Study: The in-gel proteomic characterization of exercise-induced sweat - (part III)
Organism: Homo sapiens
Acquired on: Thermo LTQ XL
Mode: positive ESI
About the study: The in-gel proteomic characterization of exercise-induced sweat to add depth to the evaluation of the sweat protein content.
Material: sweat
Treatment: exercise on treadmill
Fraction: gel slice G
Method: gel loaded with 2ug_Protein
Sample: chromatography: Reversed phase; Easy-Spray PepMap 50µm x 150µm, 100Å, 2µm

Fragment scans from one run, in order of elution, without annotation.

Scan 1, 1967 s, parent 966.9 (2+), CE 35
770.4|31 / 777.6|21 / 799.4|36 / 808.2|41 / 843.5|28 / 912.7|28 / 921.7|66 / 936.3|86 / 944.9|52 / 948.5|33 / 949.5|100 / 952.2|28 / 958.1|23 / 1156.5|23 / 1163.7|24 / 1472.7|40 / 1486.7|25 / 1544.0|32

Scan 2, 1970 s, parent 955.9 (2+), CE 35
447.3|24 / 633.4|13 / 690.4|47 / 777.5|100 / 890.5|35 / 938.2|29 / 1003.5|24 / 1116.5|38 / 1134.6|31 / 1163.7|31 / 1203.6|18 / 1221.7|17 / 1292.7|19 / 1432.8|11 / 1446.6|19 / 1450.7|37 / 1464.6|29 / 1521.7|21

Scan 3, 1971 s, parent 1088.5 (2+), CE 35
617.4|100 / 688.4|40 / 802.5|46 / 873.6|36 / 1020.6|28 / 1023.5|21 / 1041.4|17 / 1070.9|17 / 1135.7|83 / 1136.8|16 / 1321.7|35 / 1356.6|13 / 1450.8|31 / 1488.7|15 / 1541.7|24 / 1542.8|15 / 1559.7|60 / 1560.8|18

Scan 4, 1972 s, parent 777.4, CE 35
276.2|11 / 390.4|7 / 447.4|26 / 585.3|7 / 586.3|13 / 603.4|7 / 633.4|29 / 690.5|6 / 698.5|7 / 715.5|14 / 716.5|9 / 724.5|6 / 733.5|12 / 741.5|21 / 742.6|17 / 747.5|10 / 759.5|100 / 760.5|76

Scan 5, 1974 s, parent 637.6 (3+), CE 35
447.3|44 / 523.1|20 / 567.9|37 / 591.9|22 / 601.2|30 / 602.3|23 / 611.4|27 / 619.3|100 / 620.3|91 / 621.5|33 / 622.7|34 / 625.5|96 / 628.8|25 / 690.5|31 / 777.5|57 / 788.1|21 / 823.5|27 / 1021.4|26

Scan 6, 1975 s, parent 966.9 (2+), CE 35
770.3|26 / 799.4|40 / 808.1|29 / 843.5|41 / 912.5|36 / 913.3|24 / 921.8|85 / 935.2|24 / 936.3|77 / 945.0|60 / 948.5|25 / 949.4|100 / 952.2|25 / 958.3|41 / 1156.6|23 / 1163.7|28 / 1472.9|35 / 1543.9|33

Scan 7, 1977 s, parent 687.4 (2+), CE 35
362.2|10 / 506.9|10 / 554.3|6 / 560.4|7 / 571.4|8 / 572.3|11 / 586.8|10 / 629.0|9 / 667.4|11 / 668.6|11 / 669.6|22 / 800.4|12 / 801.5|18 / 802.6|19 / 915.7|6 / 1012.7|100 / 1013.8|5 / 1140.5|6

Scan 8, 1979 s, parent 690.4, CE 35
276.3|19 / 390.4|12 / 445.2|9 / 447.3|43 / 498.4|8 / 499.3|8 / 516.3|9 / 628.6|17 / 629.5|8 / 633.4|11 / 637.4|10 / 646.4|13 / 654.3|18 / 655.4|90 / 671.5|41 / 672.5|100 / 673.4|81 / 680.6|9

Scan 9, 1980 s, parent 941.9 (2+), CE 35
419.3|33 / 662.3|36 / 663.4|14 / 749.4|100 / 750.5|29 / 862.5|22 / 924.0|31 / 924.7|28 / 1116.6|45 / 1134.5|34 / 1135.6|31 / 1221.6|16 / 1264.6|17 / 1422.9|27 / 1423.8|22 / 1446.8|27 / 1464.7|37 / 1493.7|24

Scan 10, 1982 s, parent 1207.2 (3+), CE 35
836.6|12 / 1036.8|22 / 1045.8|13 / 1096.5|46 / 1189.8|47 / 1361.2|11 / 1362.0|15 / 1418.6|17 / 1447.3|50 / 1481.7|17 / 1490.6|100 / 1491.4|17 / 1537.5|12 / 1546.2|68 / 1554.4|19 / 1555.1|23 / 1610.8|10 / 1611.4|22

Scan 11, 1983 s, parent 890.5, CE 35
390.3|7 / 447.3|23 / 478.4|8 / 633.4|13 / 655.0|6 / 690.4|40 / 699.5|7 / 777.6|16 / 828.4|8 / 829.5|7 / 837.6|7 / 846.7|10 / 854.5|14 / 855.5|23 / 860.5|5 / 872.0|35 / 872.7|100 / 873.6|52

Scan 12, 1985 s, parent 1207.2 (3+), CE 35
836.6|14 / 859.7|14 / 972.5|9 / 1036.8|17 / 1096.3|43 / 1189.1|18 / 1189.8|21 / 1318.1|9 / 1361.5|24 / 1418.5|14 / 1447.0|50 / 1481.7|17 / 1490.6|100 / 1536.7|9 / 1546.2|48 / 1554.3|14 / 1554.9|16 / 1611.2|26

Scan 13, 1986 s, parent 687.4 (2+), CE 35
344.1|5 / 347.3|4 / 362.1|13 / 506.9|6 / 560.4|8 / 572.3|5 / 586.9|8 / 667.4|8 / 668.6|5 / 669.5|12 / 678.5|5 / 800.4|5 / 801.5|7 / 802.5|13 / 1012.6|100 / 1013.6|4 / 1027.5|4 / 1140.6|6

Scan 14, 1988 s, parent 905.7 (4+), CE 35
448.4|22 / 706.5|19 / 749.6|23 / 793.6|53 / 836.6|46 / 885.5|25 / 887.3|82 / 888.3|94 / 923.0|40 / 958.1|77 / 1000.4|31 / 1030.9|27 / 1036.7|19 / 1052.5|100 / 1092.3|27 / 1123.8|74 / 1159.1|26 / 1327.4|24

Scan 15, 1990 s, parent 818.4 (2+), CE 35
530.4|12 / 645.6|13 / 658.4|14 / 676.5|8 / 760.5|38 / 761.6|8 / 782.3|13 / 783.5|10 / 786.9|11 / 796.0|8 / 799.5|59 / 800.6|100 / 858.5|10 / 873.6|19 / 960.6|71 / 1073.6|62 / 1186.9|13 / 1344.8|24

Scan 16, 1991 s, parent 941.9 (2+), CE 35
419.2|28 / 662.4|41 / 749.5|100 / 750.6|20 / 862.5|25 / 924.0|33 / 924.8|35 / 1116.5|36 / 1117.6|15 / 1134.5|35 / 1135.8|38 / 1221.6|21 / 1404.8|16 / 1422.6|30 / 1423.7|21 / 1446.6|31 / 1464.7|41 / 1465.7|16

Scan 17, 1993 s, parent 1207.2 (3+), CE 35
859.8|13 / 981.3|10 / 1036.8|16 / 1045.8|11 / 1096.4|53 / 1189.3|22 / 1190.0|27 / 1361.3|10 / 1362.0|17 / 1418.7|13 / 1447.2|38 / 1481.6|12 / 1490.6|100 / 1491.5|13 / 1545.7|30 / 1546.5|36 / 1554.6|27 / 1611.2|22

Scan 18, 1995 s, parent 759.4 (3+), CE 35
402.3|19 / 530.4|22 / 602.1|21 / 631.4|26 / 658.7|23 / 741.5|88 / 742.4|89 / 747.8|100 / 823.9|25 / 874.3|31 / 929.4|19 / 938.0|22 / 938.6|19 / 978.9|25 / 987.8|54 / 1043.0|19 / 1051.5|25 / 1052.2|33

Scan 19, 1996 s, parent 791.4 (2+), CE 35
388.2|17 / 427.2|11 / 569.3|7 / 581.4|11 / 690.8|100 / 691.5|7 / 724.5|13 / 725.5|38 / 772.8|14 / 773.7|28 / 840.5|11 / 910.7|8 / 911.6|15 / 1136.5|12 / 1137.7|41 / 1193.9|27 / 1194.7|64 / 1435.6|7

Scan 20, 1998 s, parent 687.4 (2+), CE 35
234.2|7 / 362.2|9 / 506.9|8 / 560.3|8 / 571.2|10 / 572.3|8 / 587.1|8 / 629.1|6 / 667.3|10 / 668.6|13 / 669.5|28 / 678.4|6 / 800.5|16 / 801.6|17 / 802.6|13 / 1012.7|100 / 1086.7|8 / 1140.5|7

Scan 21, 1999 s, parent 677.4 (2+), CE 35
480.4|18 / 517.9|21 / 555.0|17 / 563.8|57 / 575.4|100 / 579.4|35 / 609.9|37 / 613.4|16 / 618.8|51 / 628.0|16 / 658.6|23 / 659.4|34 / 668.4|43 / 874.6|23 / 921.5|40 / 989.6|28 / 1034.6|46 / 1149.7|19

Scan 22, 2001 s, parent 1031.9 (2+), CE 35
447.3|18 / 690.4|35 / 777.4|100 / 778.5|20 / 882.4|11 / 890.6|25 / 1014.5|27 / 1163.6|27 / 1268.5|29 / 1269.5|14 / 1286.5|23 / 1292.7|17 / 1355.6|13 / 1450.8|39 / 1451.9|18 / 1521.8|19 / 1522.9|11 / 1598.6|13

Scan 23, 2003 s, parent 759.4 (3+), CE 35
402.4|13 / 530.5|19 / 601.7|14 / 631.5|19 / 658.5|19 / 709.0|12 / 741.5|100 / 742.5|75 / 743.5|13 / 747.7|82 / 823.6|24 / 874.2|29 / 929.2|15 / 938.2|27 / 978.8|21 / 987.8|34 / 1042.8|18 / 1051.6|27

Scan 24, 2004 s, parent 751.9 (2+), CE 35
448.3|42 / 561.3|16 / 642.1|41 / 649.5|17 / 650.9|16 / 713.5|19 / 733.3|68 / 734.0|100 / 734.7|19 / 736.7|37 / 739.3|17 / 742.0|23 / 836.6|49 / 949.5|17 / 1036.7|50 / 1037.5|21 / 1233.5|16 / 1251.7|16

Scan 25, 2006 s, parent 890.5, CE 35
390.4|5 / 447.3|19 / 633.5|18 / 653.5|5 / 690.5|37 / 699.5|8 / 743.4|6 / 759.6|5 / 777.6|20 / 828.6|8 / 829.6|6 / 845.7|5 / 846.7|8 / 854.4|23 / 855.6|16 / 871.8|29 / 872.6|100 / 873.6|45

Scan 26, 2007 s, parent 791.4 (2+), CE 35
557.4|12 / 627.4|2 / 628.3|3 / 645.4|4 / 690.7|12 / 691.5|4 / 724.6|2 / 725.5|5 / 755.4|2 / 756.5|2 / 757.5|3 / 773.5|39 / 774.5|100 / 775.5|6 / 1137.7|5 / 1193.8|3 / 1194.7|7 / 1195.8|3

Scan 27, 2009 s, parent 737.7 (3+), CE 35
403.3|62 / 560.8|32 / 663.5|56 / 711.1|83 / 726.5|68 / 766.8|45 / 774.9|35 / 791.6|48 / 878.5|42 / 896.5|51 / 905.2|100 / 962.3|47 / 991.6|35 / 997.8|65 / 1024.5|43 / 1033.0|64 / 1033.7|63 / 1120.7|34

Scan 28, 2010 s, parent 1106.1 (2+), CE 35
664.4|30 / 779.5|42 / 878.6|62 / 956.8|51 / 991.7|43 / 1088.9|51 / 1091.7|100 / 1092.8|37 / 1220.7|61 / 1333.8|87 / 1334.8|41 / 1432.8|60 / 1433.9|29 / 1547.9|84 / 1548.9|56 / 1774.9|24 / 1808.9|28 / 1809.9|25

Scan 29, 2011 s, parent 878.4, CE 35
480.4|6 / 551.3|12 / 650.5|7 / 664.5|11 / 692.4|9 / 747.6|7 / 749.5|6 / 761.5|13 / 763.5|8 / 764.8|8 / 765.5|51 / 779.4|14 / 832.8|7 / 833.6|15 / 843.5|18 / 850.5|62 / 860.5|84 / 861.5|100

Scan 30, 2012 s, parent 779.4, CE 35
437.2|12 / 480.3|23 / 534.4|12 / 551.3|34 / 591.3|8 / 646.4|8 / 647.4|14 / 648.4|11 / 664.5|38 / 666.5|44 / 733.7|7 / 734.5|16 / 743.6|11 / 744.5|21 / 751.4|48 / 760.6|19 / 761.6|100 / 762.5|100

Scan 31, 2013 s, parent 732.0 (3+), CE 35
403.4|27 / 663.5|100 / 664.5|31 / 702.2|77 / 710.9|24 / 713.4|51 / 714.5|52 / 757.7|47 / 766.7|91 / 779.5|24 / 791.7|34 / 839.7|37 / 878.6|66 / 988.8|26 / 991.8|28 / 1074.7|24 / 1120.7|31 / 1203.7|28

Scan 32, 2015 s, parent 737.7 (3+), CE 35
403.2|50 / 516.4|26 / 561.0|35 / 663.4|48 / 711.1|70 / 726.5|41 / 766.4|34 / 775.0|42 / 791.5|41 / 878.6|39 / 896.4|43 / 905.3|71 / 989.3|30 / 991.6|28 / 997.9|48 / 1024.5|31 / 1033.3|100 / 1091.6|31

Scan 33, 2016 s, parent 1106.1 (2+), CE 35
664.5|34 / 779.5|40 / 878.5|58 / 956.8|60 / 991.6|51 / 1089.3|32 / 1091.6|100 / 1092.7|34 / 1220.7|67 / 1221.7|25 / 1333.8|82 / 1334.8|34 / 1432.8|63 / 1433.8|31 / 1547.9|73 / 1548.9|60 / 1775.1|23 / 1809.0|34

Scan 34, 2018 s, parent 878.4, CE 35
551.3|9 / 579.4|6 / 650.5|7 / 664.4|11 / 666.3|6 / 692.3|9 / 747.5|7 / 761.5|12 / 763.5|9 / 764.7|7 / 765.5|47 / 779.5|13 / 832.7|6 / 833.5|14 / 843.4|15 / 850.5|58 / 860.5|79 / 861.6|100

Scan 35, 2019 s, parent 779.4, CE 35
437.3|10 / 448.4|8 / 480.3|18 / 534.3|10 / 551.3|27 / 634.6|10 / 647.5|11 / 664.4|36 / 665.8|7 / 666.5|31 / 716.5|7 / 734.5|15 / 743.6|14 / 744.5|18 / 751.5|37 / 760.5|42 / 761.5|94 / 762.5|100

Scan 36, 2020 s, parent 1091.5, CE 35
403.3|27 / 516.3|19 / 557.4|16 / 663.5|20 / 672.4|19 / 774.4|19 / 791.6|17 / 840.5|29 / 856.9|17 / 857.6|26 / 874.5|19 / 910.4|17 / 911.6|28 / 928.5|56 / 945.5|23 / 1056.7|16 / 1073.7|43 / 1074.7|100

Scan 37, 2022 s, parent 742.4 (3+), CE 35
417.3|57 / 530.5|63 / 561.0|46 / 677.5|90 / 711.1|100 / 731.1|91 / 766.5|63 / 775.1|45 / 805.6|75 / 840.2|48 / 848.7|54 / 878.6|57 / 896.8|44 / 991.6|38 / 1024.7|54 / 1033.1|49 / 1033.8|43 / 1120.6|44

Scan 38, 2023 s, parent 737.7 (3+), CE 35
403.3|54 / 663.5|47 / 710.9|64 / 726.7|47 / 766.5|53 / 775.2|44 / 791.6|45 / 848.6|41 / 878.5|60 / 896.5|49 / 905.2|100 / 962.2|36 / 989.4|39 / 997.6|38 / 1024.5|44 / 1025.2|36 / 1033.1|66 / 1033.8|59

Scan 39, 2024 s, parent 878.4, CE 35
480.3|6 / 551.3|12 / 650.5|6 / 664.6|9 / 666.4|7 / 692.6|8 / 748.4|6 / 749.5|6 / 761.4|13 / 763.5|7 / 765.4|59 / 779.5|13 / 833.4|16 / 842.8|9 / 843.6|15 / 850.5|63 / 860.5|89 / 861.5|100

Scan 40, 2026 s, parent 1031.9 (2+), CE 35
447.4|23 / 633.5|16 / 690.5|61 / 777.7|100 / 890.6|33 / 1003.7|15 / 1013.9|49 / 1014.7|19 / 1155.6|15 / 1268.5|41 / 1286.5|34 / 1315.7|16 / 1355.6|18 / 1373.5|17 / 1450.8|21 / 1598.7|23 / 1602.8|22 / 1616.6|21

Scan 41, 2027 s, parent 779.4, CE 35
437.2|10 / 480.3|19 / 534.3|13 / 551.4|30 / 634.5|7 / 647.4|11 / 648.4|8 / 664.4|31 / 665.7|8 / 666.5|37 / 733.6|9 / 734.5|17 / 743.5|12 / 744.5|16 / 751.5|37 / 760.7|40 / 761.6|88 / 762.5|100

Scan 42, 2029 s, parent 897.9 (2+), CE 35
447.3|24 / 633.5|13 / 690.5|39 / 691.5|11 / 777.6|100 / 778.5|29 / 872.5|8 / 880.0|13 / 880.7|21 / 887.5|7 / 1000.5|42 / 1001.5|13 / 1003.7|12 / 1018.5|16 / 1087.6|11 / 1330.6|14 / 1331.7|8 / 1348.6|10

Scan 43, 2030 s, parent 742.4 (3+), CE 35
417.3|53 / 530.4|48 / 561.1|30 / 677.5|69 / 711.1|100 / 731.1|82 / 766.4|41 / 767.1|29 / 805.5|63 / 840.0|39 / 848.5|30 / 878.5|43 / 896.3|29 / 905.2|36 / 991.5|38 / 997.9|32 / 1033.4|70 / 1120.6|30

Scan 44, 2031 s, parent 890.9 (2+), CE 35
433.3|20 / 447.3|13 / 676.5|34 / 690.5|21 / 763.5|100 / 764.4|25 / 777.5|14 / 855.6|16 / 872.2|17 / 872.9|67 / 873.7|55 / 874.6|13 / 876.6|28 / 877.6|12 / 1000.4|39 / 1001.5|14 / 1018.5|19 / 1330.6|14

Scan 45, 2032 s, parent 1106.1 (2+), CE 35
664.4|6 / 779.4|7 / 878.6|10 / 956.5|9 / 991.6|9 / 1069.5|53 / 1070.5|18 / 1087.5|100 / 1088.7|31 / 1089.6|11 / 1091.7|17 / 1092.7|6 / 1220.7|10 / 1333.8|15 / 1334.8|6 / 1432.8|12 / 1547.8|13 / 1548.9|7

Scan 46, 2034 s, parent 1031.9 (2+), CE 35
447.3|17 / 690.4|46 / 777.5|100 / 778.6|22 / 890.6|27 / 1003.8|13 / 1013.9|35 / 1014.8|26 / 1155.4|14 / 1163.7|16 / 1268.5|41 / 1286.4|24 / 1355.6|13 / 1373.5|16 / 1450.8|20 / 1521.8|12 / 1598.7|14 / 1616.7|12

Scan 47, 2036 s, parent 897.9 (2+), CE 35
447.3|20 / 633.5|12 / 690.4|39 / 774.3|8 / 777.5|100 / 869.5|6 / 872.6|7 / 880.2|26 / 887.5|6 / 982.4|6 / 1000.5|43 / 1003.6|12 / 1018.4|16 / 1087.5|10 / 1105.5|7 / 1144.6|5 / 1330.6|15 / 1348.6|11

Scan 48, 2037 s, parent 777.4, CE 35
276.3|10 / 390.3|8 / 447.3|28 / 568.3|6 / 585.3|8 / 586.3|13 / 633.4|32 / 690.5|7 / 698.5|6 / 715.5|15 / 716.4|10 / 724.4|6 / 733.7|12 / 741.4|17 / 742.4|18 / 747.5|9 / 759.5|100 / 760.5|74

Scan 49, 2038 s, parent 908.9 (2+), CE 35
869.4|17 / 873.4|19 / 878.0|47 / 878.7|35 / 886.0|20 / 887.0|100 / 887.6|25 / 890.5|50 / 891.4|84 / 892.2|14 / 894.0|21 / 894.9|49 / 895.6|19 / 900.0|32 / 900.8|28 / 1541.7|14 / 1614.8|14 / 1642.8|15

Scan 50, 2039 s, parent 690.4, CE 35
276.2|15 / 373.2|7 / 390.4|15 / 447.3|55 / 471.3|8 / 498.3|10 / 499.4|7 / 516.2|8 / 611.3|10 / 628.4|22 / 629.4|12 / 633.5|10 / 637.4|8 / 646.4|14 / 654.6|27 / 655.5|92 / 672.4|100 / 673.5|75

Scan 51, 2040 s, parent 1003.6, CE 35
447.3|25 / 633.5|17 / 690.5|38 / 759.5|15 / 760.5|8 / 777.5|98 / 811.5|9 / 812.5|9 / 856.7|7 / 890.6|10 / 941.8|13 / 942.7|8 / 959.7|9 / 967.5|17 / 968.6|23 / 984.9|17 / 985.7|100 / 986.7|81

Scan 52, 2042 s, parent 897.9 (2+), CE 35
447.4|20 / 633.4|13 / 690.5|36 / 759.5|6 / 774.2|9 / 777.5|100 / 869.5|5 / 872.7|6 / 880.2|29 / 887.5|5 / 982.4|6 / 1000.5|43 / 1003.6|13 / 1018.4|16 / 1087.5|10 / 1105.5|6 / 1330.7|16 / 1348.6|13

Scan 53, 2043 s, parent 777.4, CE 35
276.3|11 / 390.3|10 / 447.3|27 / 568.4|6 / 585.4|9 / 586.3|14 / 603.3|6 / 630.4|5 / 633.4|32 / 690.4|7 / 715.5|14 / 716.5|11 / 733.6|12 / 741.4|17 / 742.4|19 / 747.5|9 / 759.5|100 / 760.5|72

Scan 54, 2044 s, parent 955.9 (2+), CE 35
447.3|28 / 690.5|45 / 777.5|100 / 778.5|16 / 890.7|25 / 938.0|18 / 938.7|22 / 1003.6|23 / 1116.6|38 / 1134.5|29 / 1163.7|25 / 1203.5|18 / 1221.6|18 / 1446.7|17 / 1450.9|28 / 1451.9|15 / 1464.6|23 / 1521.8|17

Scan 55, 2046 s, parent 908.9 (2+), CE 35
831.2|18 / 835.7|14 / 865.4|14 / 869.7|22 / 878.3|66 / 879.2|26 / 885.4|14 / 886.6|32 / 887.3|100 / 888.1|23 / 890.3|46 / 891.0|34 / 891.7|78 / 893.9|15 / 894.9|43 / 895.8|27 / 900.2|77 / 901.1|13

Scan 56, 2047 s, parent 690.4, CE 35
276.2|22 / 390.3|13 / 447.3|57 / 471.3|7 / 498.3|10 / 499.3|8 / 516.2|7 / 611.5|11 / 628.4|25 / 629.4|12 / 633.5|13 / 637.5|11 / 646.5|19 / 654.6|31 / 655.5|92 / 671.6|19 / 672.5|100 / 673.5|80

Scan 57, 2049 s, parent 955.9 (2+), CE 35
447.4|23 / 633.5|14 / 690.5|43 / 777.5|100 / 778.5|16 / 890.6|29 / 937.9|17 / 938.7|18 / 1003.6|21 / 1116.6|35 / 1134.5|29 / 1163.7|27 / 1203.6|15 / 1221.5|18 / 1292.7|14 / 1446.7|13 / 1450.8|36 / 1464.6|21

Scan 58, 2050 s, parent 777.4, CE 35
276.3|11 / 390.3|8 / 447.3|29 / 585.3|8 / 586.3|15 / 603.4|6 / 633.4|35 / 690.4|7 / 698.5|7 / 715.5|14 / 716.6|10 / 733.5|13 / 741.4|17 / 742.5|19 / 747.5|7 / 758.9|12 / 759.5|100 / 760.5|78

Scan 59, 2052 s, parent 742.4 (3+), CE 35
417.3|42 / 530.4|46 / 560.7|35 / 674.6|29 / 677.4|60 / 711.1|100 / 724.1|41 / 725.2|59 / 731.1|81 / 766.5|45 / 775.2|38 / 805.6|55 / 839.8|51 / 878.5|35 / 905.3|48 / 991.7|34 / 1033.2|66 / 1105.6|29

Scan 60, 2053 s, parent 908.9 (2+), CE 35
799.5|20 / 830.9|18 / 865.6|19 / 869.4|21 / 873.7|22 / 878.0|57 / 878.8|66 / 885.9|19 / 887.0|87 / 887.7|90 / 890.5|78 / 891.4|100 / 892.2|51 / 894.3|40 / 895.3|66 / 900.0|51 / 900.8|60 / 1541.8|16

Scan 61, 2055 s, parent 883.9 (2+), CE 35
419.3|20 / 662.5|28 / 690.5|8 / 749.5|100 / 774.4|11 / 777.5|21 / 810.3|7 / 860.4|7 / 862.5|27 / 865.4|11 / 866.3|57 / 975.5|14 / 1000.4|45 / 1018.5|19 / 1087.5|15 / 1105.5|7 / 1330.6|18 / 1348.7|16

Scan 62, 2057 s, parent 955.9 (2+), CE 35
447.3|26 / 633.5|15 / 690.4|47 / 777.6|100 / 778.6|20 / 890.6|28 / 938.3|32 / 1003.6|25 / 1116.5|33 / 1134.4|30 / 1163.7|21 / 1203.6|17 / 1221.6|15 / 1292.8|18 / 1446.7|18 / 1450.8|33 / 1464.7|20 / 1521.8|15

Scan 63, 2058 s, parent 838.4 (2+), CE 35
440.1|8 / 458.3|5 / 527.2|5 / 553.4|11 / 571.4|16 / 640.4|14 / 658.4|15 / 689.0|7 / 819.5|8 / 820.4|17 / 821.3|7 / 1018.6|82 / 1105.6|100 / 1166.7|5 / 1218.8|7 / 1275.8|10 / 1329.8|5 / 1442.8|7

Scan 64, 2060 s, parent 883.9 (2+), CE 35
419.3|25 / 605.4|12 / 662.5|28 / 690.5|11 / 749.5|100 / 750.4|28 / 774.3|11 / 777.4|21 / 862.6|32 / 866.0|44 / 866.7|50 / 975.6|11 / 1000.4|51 / 1001.5|14 / 1018.5|21 / 1087.5|12 / 1330.6|19 / 1348.6|18

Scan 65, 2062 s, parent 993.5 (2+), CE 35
622.3|4 / 640.3|4 / 751.5|4 / 769.4|20 / 770.5|4 / 787.4|24 / 788.7|4 / 922.8|16 / 965.8|3 / 975.5|5 / 976.3|8 / 1199.7|100 / 1200.7|30 / 1346.7|21 / 1347.7|8 / 1459.8|3 / 1560.8|5 / 1654.9|3

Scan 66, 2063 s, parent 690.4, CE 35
276.2|16 / 373.3|7 / 390.3|12 / 447.3|54 / 471.4|6 / 498.3|7 / 499.3|9 / 611.3|10 / 628.5|23 / 629.5|13 / 633.6|11 / 637.4|10 / 646.5|16 / 654.7|28 / 655.5|94 / 671.9|43 / 672.6|100 / 673.5|76

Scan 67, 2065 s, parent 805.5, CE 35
261.2|11 / 272.1|4 / 300.1|5 / 359.3|5 / 399.2|4 / 447.2|78 / 473.3|4 / 532.3|37 / 545.4|15 / 546.5|6 / 560.3|100 / 631.4|21 / 641.5|5 / 659.4|64 / 718.5|4 / 787.0|5 / 787.6|24 / 788.5|21

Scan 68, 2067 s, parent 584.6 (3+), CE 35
409.3|7 / 428.3|8 / 504.4|12 / 523.4|29 / 524.6|12 / 533.0|19 / 566.3|16 / 567.1|11 / 573.1|22 / 574.8|8 / 575.6|16 / 606.6|100 / 664.1|73 / 699.6|70 / 738.1|8 / 756.2|58 / 794.7|8 / 868.1|7

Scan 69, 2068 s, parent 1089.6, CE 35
447.2|20 / 532.5|12 / 560.3|37 / 617.4|55 / 618.4|16 / 659.3|15 / 688.4|26 / 714.4|25 / 802.5|24 / 805.5|100 / 827.6|13 / 873.4|21 / 926.6|18 / 1020.6|16 / 1023.5|14 / 1070.9|23 / 1071.6|19 / 1072.7|93

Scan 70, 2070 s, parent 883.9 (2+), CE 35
419.3|22 / 605.2|9 / 662.4|28 / 690.5|11 / 749.4|100 / 777.4|19 / 852.6|9 / 857.2|11 / 862.5|44 / 865.3|18 / 866.2|80 / 869.6|11 / 975.7|10 / 1000.4|50 / 1018.6|16 / 1087.6|12 / 1330.7|23 / 1348.6|20

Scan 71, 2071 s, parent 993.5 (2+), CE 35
622.4|4 / 640.4|4 / 751.5|4 / 769.4|24 / 770.5|5 / 787.5|22 / 788.5|6 / 922.4|9 / 923.2|8 / 948.7|6 / 975.8|6 / 976.6|6 / 1199.7|100 / 1200.7|34 / 1284.4|7 / 1346.8|25 / 1347.8|11 / 1560.8|5

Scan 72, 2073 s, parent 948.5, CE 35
397.1|8 / 468.2|53 / 539.2|30 / 599.1|100 / 617.2|9 / 631.3|13 / 670.2|77 / 683.9|8 / 684.6|8 / 688.3|9 / 702.3|13 / 712.3|95 / 730.4|62 / 746.4|9 / 783.3|83 / 801.4|53 / 929.5|9 / 930.4|35

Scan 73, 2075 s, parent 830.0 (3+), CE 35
474.4|24 / 602.4|35 / 715.5|25 / 779.9|40 / 811.7|30 / 812.6|100 / 813.7|25 / 818.4|26 / 819.1|22 / 930.6|72 / 944.0|42 / 944.7|37 / 1008.3|39 / 1034.4|25 / 1108.0|27 / 1122.6|44 / 1149.3|24 / 1158.0|69

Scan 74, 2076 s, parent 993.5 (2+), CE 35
622.3|4 / 640.4|4 / 751.4|4 / 769.5|24 / 770.5|4 / 787.4|25 / 788.5|6 / 922.6|10 / 923.2|7 / 975.5|8 / 976.4|11 / 1199.7|100 / 1200.7|31 / 1346.7|24 / 1347.8|9 / 1384.4|5 / 1459.7|3 / 1560.8|5
